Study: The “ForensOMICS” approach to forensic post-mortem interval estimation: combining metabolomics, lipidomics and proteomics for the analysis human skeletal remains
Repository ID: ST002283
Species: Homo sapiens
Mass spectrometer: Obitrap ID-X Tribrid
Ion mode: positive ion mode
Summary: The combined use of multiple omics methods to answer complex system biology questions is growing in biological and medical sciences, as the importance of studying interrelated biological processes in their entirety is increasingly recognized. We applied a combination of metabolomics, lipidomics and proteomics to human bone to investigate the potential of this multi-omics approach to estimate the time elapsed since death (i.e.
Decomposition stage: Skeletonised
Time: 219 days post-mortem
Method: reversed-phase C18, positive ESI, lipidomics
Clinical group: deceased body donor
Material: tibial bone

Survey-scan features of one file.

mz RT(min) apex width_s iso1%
674.000 0.02 1.9e5 3 -
717.523 0.13 3.8e5 6 -
568.480 0.13 1.8e5 7 57
876.663 0.14 3.9e5 6 -
1008.743 0.14 3.4e5 7 -
761.549 0.14 3.2e5 6 -
686.543 0.14 3.2e5 4 -
575.415 0.14 2.4e5 2 -
555.468 0.14 2.2e5 5 -
849.600 0.14 2.1e5 2 -
485.358 0.14 2.0e5 5 -
757.038 0.14 1.9e5 5 -
821.572 0.25 8.8e5 2 94
527.906 0.25 8.3e5 17 -
549.064 0.25 6.5e5 2 -
880.116 0.25 6.3e5 6 60
727.027 0.25 5.8e5 5 -
858.604 0.25 5.1e5 4 -
578.415 0.25 4.7e5 9 -
844.087 0.25 4.5e5 9 31
761.549 0.25 4.0e5 4 63
923.640 0.25 3.9e5 6 113
866.100 0.25 3.6e5 7 -
946.155 0.25 3.4e5 2 -
453.400 0.25 3.4e5 5 -
598.455 0.25 3.3e5 3 -
680.808 0.25 3.1e5 2 -
735.025 0.25 3.0e5 6 -
467.415 0.25 2.8e5 5 -
409.373 0.25 2.7e5 4 -
746.528 0.25 2.7e5 2 -
744.585 0.25 2.6e5 20 -
436.401 0.25 2.6e5 4 -
651.486 0.25 2.6e5 4 -
690.998 0.25 2.6e5 6 -
480.428 0.25 2.6e5 5 -
805.575 0.25 2.4e5 5 -
509.700 0.25 2.4e5 5 -
656.533 0.25 2.1e5 4 -
602.475 0.25 2.1e5 3 -
783.565 0.25 2.0e5 8 -
666.469 0.25 2.0e5 6 -
730.570 0.26 2.4e5 4 -
739.539 0.28 2.2e5 5 76
550.421 0.29 4.0e5 7 -
594.948 0.29 2.5e5 5 -
1184.847 0.29 2.4e5 5 -
627.438 0.29 2.4e5 5 -
513.844 0.29 2.1e5 5 -
1097.799 0.29 2.1e5 6 -
1009.746 0.29 2.0e5 15 -
837.092 0.31 2.8e5 5 -
555.468 0.42 1.9e5 15 -
466.412 0.43 1.0e6 17 -
510.438 0.43 8.2e5 16 39
629.470 0.43 3.9e5 16 -
463.344 0.43 2.6e5 4 -
524.454 0.43 2.5e5 10 -
572.465 0.43 2.1e5 18 -
372.261 0.43 1.9e5 8 -
613.097 0.48 1.8e5 5 -
814.578 0.53 7.4e5 2 -
1036.773 0.53 5.5e5 3 -
554.464 0.53 5.4e5 11 43
992.747 0.53 5.3e5 2 -
673.496 0.53 4.8e5 3 -
1124.826 0.53 4.6e5 3 63
1080.800 0.53 4.5e5 3 75
598.490 0.53 4.4e5 2 -
1052.768 0.53 4.2e5 2 -
948.721 0.53 4.1e5 28 -
1168.852 0.53 3.5e5 3 98
638.974 0.53 3.5e5 2 -
642.517 0.53 3.1e5 2 -
1008.742 0.53 2.9e5 11 -
905.698 0.53 2.8e5 19 -
686.543 0.53 2.8e5 2 -
684.564 0.53 2.6e5 2 -
968.168 0.53 2.2e5 3 -
924.643 0.53 2.2e5 2 -
921.693 0.53 2.1e5 2 -
651.486 0.53 2.1e5 3 -
1185.851 0.53 2.0e5 2 -
612.506 0.53 1.9e5 3 -
627.438 0.62 2.7e5 3 -
642.114 0.62 2.4e5 6 -
539.386 0.63 3.5e5 11 -
816.642 0.63 3.3e5 9 -
651.457 0.63 2.1e5 6 -
436.401 0.74 2.4e5 5 -
713.012 0.74 2.1e5 6 -
708.514 0.88 9.3e5 4 -
663.457 0.88 5.6e5 2 -
680.481 0.88 5.1e5 2 -
554.464 0.92 5.5e5 4 -
716.554 0.92 3.9e5 9 -
686.543 0.92 2.3e5 5 -
513.845 0.99 2.9e5 3 -
448.841 1.01 2.2e5 2 -
536.405 1.01 2.2e5 13 -
554.464 1.04 9.2e5 8 23
734.524 1.04 7.8e5 9 -
904.695 1.04 7.0e5 13 -
672.528 1.04 6.9e5 13 43
1036.774 1.04 6.5e5 4 50
879.613 1.04 6.3e5 8 120
598.491 1.04 5.7e5 8 33
860.669 1.04 5.7e5 24 -
673.497 1.04 5.5e5 4 45
1124.827 1.04 5.4e5 9 57
843.585 1.04 4.9e5 9 -
772.616 1.04 4.4e5 9 -
541.452 1.04 4.3e5 13 -
585.478 1.04 3.9e5 7 -
497.426 1.04 3.8e5 8 -
480.428 1.04 3.8e5 7 -
760.580 1.04 3.8e5 4 -
949.725 1.04 3.5e5 9 -
453.400 1.04 3.5e5 12 -
568.737 1.04 3.5e5 14 -
642.517 1.04 3.5e5 9 37
524.454 1.04 3.4e5 10 26
686.543 1.04 3.3e5 4 -
554.428 1.04 3.3e5 10 -
993.751 1.04 3.2e5 13 -
519.379 1.04 2.9e5 15 -
616.962 1.04 2.9e5 10 -
922.670 1.04 2.8e5 11 -
744.585 1.04 2.8e5 15 -
651.458 1.04 2.8e5 13 -
805.575 1.04 2.7e5 9 80
568.444 1.04 2.7e5 8 -
651.486 1.04 2.7e5 11 -
696.014 1.04 2.6e5 5 -
568.480 1.04 2.6e5 4 -
740.040 1.04 2.6e5 4 -
630.477 1.04 2.5e5 9 -
483.880 1.04 2.5e5 40 -
1184.848 1.04 2.5e5 9 -
730.570 1.04 2.4e5 9 -
815.079 1.04 2.4e5 24 -
827.591 1.04 2.2e5 2 -
924.644 1.04 2.2e5 8 -
464.375 1.04 2.2e5 12 -
888.615 1.04 2.0e5 4 -
661.490 1.04 2.0e5 8 -
967.667 1.04 1.9e5 9 43
487.363 1.04 1.9e5 4 -
801.064 1.04 1.9e5 9 -
607.460 1.04 1.9e5 17 -
695.483 1.04 1.8e5 7 -
584.475 1.09 8.7e5 25 -
858.604 1.09 4.9e5 7 -
901.628 1.09 4.8e5 10 -
436.365 1.09 4.6e5 9 -
717.523 1.09 4.3e5 9 45
629.470 1.09 4.3e5 7 -
844.087 1.09 4.0e5 9 55
583.077 1.09 3.8e5 14 79
761.549 1.09 3.6e5 7 69
760.543 1.09 3.5e5 9 -
585.443 1.09 3.5e5 11 -
436.401 1.09 3.4e5 6 -
865.598 1.09 3.3e5 9 -
511.441 1.09 3.3e5 8 -
1008.743 1.09 3.3e5 9 64
1081.804 1.09 3.1e5 9 -
467.415 1.09 2.9e5 11 -
1169.856 1.09 2.6e5 10 -
861.672 1.09 2.6e5 10 -
379.363 1.09 2.5e5 17 -
509.701 1.09 2.5e5 7 -
804.569 1.09 2.4e5 10 -
392.376 1.09 2.2e5 27 -
409.373 1.09 2.2e5 12 -
784.066 1.09 2.1e5 7 -
684.564 1.09 2.1e5 15 -
619.441 1.09 2.0e5 5 -
651.988 1.09 2.0e5 15 -
656.533 1.09 2.0e5 23 -
968.169 1.09 1.9e5 5 -
773.620 1.09 1.9e5 9 -
704.545 1.09 1.9e5 19 -
1097.799 1.09 1.9e5 6 -
910.126 1.11 1.9e5 4 68
814.578 1.12 6.4e5 16 -
992.748 1.12 4.7e5 12 -
695.513 1.12 2.6e5 5 -
700.559 1.12 2.4e5 13 -
888.113 1.12 2.2e5 16 -
674.001 1.12 2.0e5 12 -
665.799 1.12 1.9e5 4 -
553.727 1.17 3.8e5 13 -
622.442 1.19 2.6e5 16 -
636.782 1.20 3.4e5 7 76
945.654 1.20 2.4e5 15 -
510.438 1.43 7.5e5 5 31
1080.801 1.43 4.2e5 17 -
878.643 1.43 3.6e5 17 -
568.403 1.43 3.5e5 9 -
749.040 1.43 3.1e5 17 -
524.417 1.43 3.1e5 4 -
593.090 1.43 2.7e5 6 -
964.716 1.43 2.4e5 8 -
1140.822 1.43 2.3e5 19 -
1169.857 1.43 2.3e5 16 56
817.646 1.43 2.2e5 23 -
480.428 1.43 2.1e5 3 -
695.513 1.43 2.0e5 3 -
680.808 1.43 2.0e5 4 -
757.038 1.43 2.0e5 3 -
739.539 1.43 1.9e5 3 78
519.044 1.46 3.9e5 3 -
655.082 1.49 2.2e5 8 -
581.704 1.50 6.2e5 6 95
625.731 1.50 3.5e5 5 114
596.380 1.51 5.5e5 7 -
611.055 1.51 4.5e5 6 114
640.406 1.51 3.3e5 6 109
885.552 1.51 3.0e5 6 82
798.503 1.51 2.9e5 5 -
597.049 1.51 2.5e5 7 -
820.516 1.51 2.5e5 6 -
842.528 1.51 2.1e5 8 -
907.565 1.51 2.1e5 7 123
864.542 1.51 2.0e5 6 -
567.029 1.52 9.2e5 6 78
537.678 1.52 9.0e5 5 84
493.987 1.52 6.1e5 7 -
568.032 1.52 2.8e5 3 -
508.996 1.52 2.7e5 7 -
655.416 1.52 2.3e5 7 -
539.720 1.52 2.3e5 5 -
508.327 1.54 8.0e5 6 84
775.487 1.55 1.0e6 6 80
493.652 1.55 8.0e5 6 -
841.525 1.55 6.8e5 5 59
819.513 1.55 6.4e5 6 93
596.714 1.55 4.8e5 6 -
863.539 1.55 3.6e5 6 95
553.022 1.55 3.1e5 6 -
567.697 1.55 3.0e5 5 -
728.590 1.55 2.4e5 41 -
672.411 1.56 1.0e6 6 33
694.424 1.56 8.7e5 6 75
523.003 1.56 8.6e5 7 71
797.500 1.56 8.3e5 7 76
716.437 1.56 7.4e5 6 70
738.450 1.56 4.9e5 7 94
760.464 1.56 3.9e5 6 68
464.301 1.56 3.6e5 6 91
651.401 1.56 3.2e5 6 -
642.401 1.56 2.2e5 4 -
478.977 1.57 5.1e5 7 78
449.626 1.57 2.7e5 4 54
599.381 1.59 8.7e5 6 55
672.913 1.59 6.6e5 6 -
606.371 1.60 1.0e6 5 62
584.358 1.60 8.1e5 6 68
562.345 1.60 7.3e5 6 59
577.368 1.60 7.0e5 6 57
533.342 1.60 4.5e5 5 54
489.316 1.60 3.6e5 6 75
467.303 1.60 3.5e5 6 58
496.306 1.60 3.2e5 5 45
494.321 1.60 1.8e5 7 -
540.332 1.61 6.4e5 5 70
621.896 1.61 6.0e5 7 -
555.355 1.61 5.6e5 7 50
736.435 1.61 5.3e5 5 -
518.319 1.61 4.7e5 6 58
511.329 1.61 4.5e5 6 44
784.492 1.61 4.2e5 5 46
644.411 1.61 4.2e5 6 -
423.277 1.61 3.7e5 4 51
780.461 1.61 3.6e5 4 -
445.290 1.61 3.5e5 5 44
923.640 1.61 3.4e5 4 -
946.156 1.61 2.2e5 8 -
585.361 1.61 2.1e5 6 -
379.251 1.61 2.1e5 6 -
805.575 1.61 2.1e5 9 -
421.261 1.61 1.9e5 5 -
648.382 1.62 8.3e5 5 -
740.466 1.62 6.1e5 5 42
549.345 1.62 2.5e5 6 63
828.518 1.62 2.3e5 6 -
604.355 1.64 5.9e5 5 34
461.293 1.64 3.9e5 5 -
365.107 1.64 3.4e5 3 -
636.782 1.64 3.0e5 17 -
401.264 1.64 2.6e5 5 -
370.737 1.64 2.0e5 5 -
392.751 1.64 1.9e5 5 -
497.390 1.64 1.9e5 9 -
692.408 1.65 7.4e5 5 39
560.329 1.65 5.5e5 5 -
437.237 1.65 5.3e5 3 -
481.264 1.65 4.7e5 2 -
460.314 1.65 4.3e5 3 -
525.290 1.65 4.3e5 2 -
416.287 1.65 4.1e5 2 -
516.303 1.65 4.0e5 3 -
504.340 1.65 3.8e5 3 -
569.316 1.65 3.4e5 3 -
527.332 1.65 3.2e5 5 80
483.306 1.65 3.1e5 3 60
548.366 1.65 2.8e5 3 -
505.319 1.65 2.7e5 6 59
649.385 1.65 2.7e5 5 -
921.693 1.65 2.6e5 10 -
613.342 1.65 2.4e5 3 -
948.576 1.65 2.3e5 4 -
571.358 1.65 2.1e5 6 -
992.603 1.65 2.0e5 3 -
472.277 1.65 2.0e5 3 -
815.080 1.65 1.9e5 7 -
708.492 1.65 1.9e5 12 -
636.418 1.65 1.9e5 4 -
534.349 1.65 1.8e5 7 -
371.230 1.66 3.7e5 5 -
887.409 1.68 2.7e5 7 -
446.298 1.68 2.2e5 4 -
684.418 1.69 4.1e5 5 -
973.445 1.69 3.5e5 5 82
772.471 1.69 3.4e5 5 39
711.442 1.69 2.1e5 7 96
728.445 1.70 3.6e5 5 40
930.427 1.70 3.3e5 6 95
689.429 1.70 3.3e5 5 76
1016.465 1.70 2.6e5 3 96
801.372 1.70 2.6e5 7 -
1059.483 1.70 2.3e5 4 91
402.272 1.70 1.8e5 5 -
887.911 1.71 3.1e5 5 -
844.390 1.71 3.1e5 8 88
468.251 1.72 7.0e5 7 22
645.403 1.72 6.6e5 6 55
667.416 1.72 4.6e5 6 68
490.199 1.72 5.4e5 6 27
640.392 1.72 3.4e5 6 -
596.366 1.72 2.2e5 6 -
623.389 1.73 9.8e5 6 64
1096.664 1.73 3.0e5 6 -
1140.689 1.73 2.1e5 5 -
819.166 1.74 2.4e5 6 79
964.586 1.76 9.1e5 6 65
1008.611 1.76 7.2e5 5 58
675.420 1.76 6.4e5 8 -
1052.638 1.76 5.1e5 6 55
443.337 1.76 3.1e5 5 -
531.389 1.76 3.1e5 6 -
487.362 1.76 3.0e5 9 -
818.169 1.76 2.8e5 3 78
428.151 1.76 2.7e5 9 -
619.441 1.76 2.2e5 4 -
561.399 1.76 2.1e5 5 -
1141.694 1.76 1.9e5 4 -
697.934 1.77 4.3e5 3 -
1191.231 1.77 2.4e5 8 -
632.398 1.78 3.9e5 9 -
546.212 1.78 2.4e5 5 -
719.445 1.78 2.2e5 6 -
509.700 1.78 1.8e5 6 -
447.284 1.79 8.3e5 5 42
829.532 1.79 3.6e5 7 -
488.209 1.79 3.2e5 9 -
746.460 1.79 3.1e5 8 -
438.771 1.79 2.8e5 3 -
702.458 1.79 2.4e5 3 -
878.539 1.79 2.2e5 6 -
817.038 1.79 1.9e5 5 -
360.151 1.80 3.2e5 9 -
1191.732 1.80 2.8e5 8 85
688.441 1.81 3.0e5 9 53
877.536 1.81 8.0e5 9 -
697.432 1.81 4.0e5 9 -
430.167 1.81 3.5e5 10 -
830.035 1.81 2.6e5 9 60
852.047 1.81 1.9e5 9 -
675.922 1.82 6.2e5 6 -
837.211 1.82 3.5e5 7 -
474.156 1.82 2.8e5 9 -
922.567 1.82 2.3e5 7 -
844.313 1.83 8.8e5 9 -
816.282 1.83 6.8e5 7 52
785.506 1.83 5.3e5 8 -
544.345 1.83 5.0e5 9 34
742.484 1.83 3.4e5 6 -
808.021 1.84 3.9e5 6 49
631.896 1.86 1.0e6 9 -
379.154 1.86 2.4e5 6 -
514.377 1.86 2.0e5 4 -
702.432 1.86 1.9e5 4 -
672.447 1.86 1.8e5 7 -
741.481 1.87 6.6e5 9 85
443.235 1.87 2.9e5 7 -
786.510 1.87 1.9e5 7 -
719.468 1.88 9.0e5 6 59
1112.675 1.88 8.6e5 6 47
